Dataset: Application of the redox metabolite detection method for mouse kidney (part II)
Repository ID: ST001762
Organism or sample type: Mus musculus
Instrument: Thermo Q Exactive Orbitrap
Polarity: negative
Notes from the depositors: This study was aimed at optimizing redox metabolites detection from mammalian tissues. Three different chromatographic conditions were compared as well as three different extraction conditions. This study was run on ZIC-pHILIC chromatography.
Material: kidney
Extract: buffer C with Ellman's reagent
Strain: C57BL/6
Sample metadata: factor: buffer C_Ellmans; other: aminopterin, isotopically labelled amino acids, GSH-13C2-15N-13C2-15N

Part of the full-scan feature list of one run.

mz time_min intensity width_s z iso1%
117.019 2.29 1.5e5 22 - -
182.009 2.29 1.2e5 15 - -
75.009 2.29 1.2e5 21 - -
277.156 2.29 1.1e5 10 - -
136.040 2.29 9.7e4 10 - -
243.974 2.29 6.7e4 6 - -
359.187 2.29 6.7e4 9 - -
297.895 2.29 6.5e4 6 - -
240.124 2.31 1.1e5 9 - -
214.108 2.31 3.5e5 9 - -
256.155 2.31 2.2e5 9 1 15
295.898 2.31 1.8e5 9 - -
254.140 2.31 1.5e5 22 1 26
241.144 2.31 1.1e5 10 - -
246.992 2.31 1.0e5 7 - -
117.056 2.31 8.2e4 18 - -
345.207 2.31 8.0e4 9 - -
320.151 2.31 7.6e4 6 - -
438.991 2.31 7.2e4 13 - -
261.946 2.31 7.1e4 4 - -
432.297 2.31 6.9e4 4 - -
170.082 2.31 6.7e4 12 - -
398.102 2.34 7.5e5 7 1 17
312.055 2.34 7.0e5 7 1 12
616.473 2.34 3.8e5 9 1 31
341.281 2.34 2.4e5 9 1 26
871.595 2.34 2.3e5 31 - -
249.070 2.34 1.8e5 8 - -
103.999 2.34 1.6e5 16 - -
107.934 2.34 1.2e5 16 - -
673.485 2.34 1.2e5 6 - -
199.134 2.34 1.1e5 16 - -
405.263 2.34 1.1e5 6 - -
102.056 2.34 1.0e5 23 - -
793.547 2.34 9.6e4 6 - -
291.920 2.34 9.1e4 6 - -
201.981 2.34 8.8e4 6 - -
879.600 2.34 8.7e4 13 - -
265.029 2.34 7.8e4 4 - -
262.153 2.34 7.7e4 7 - -
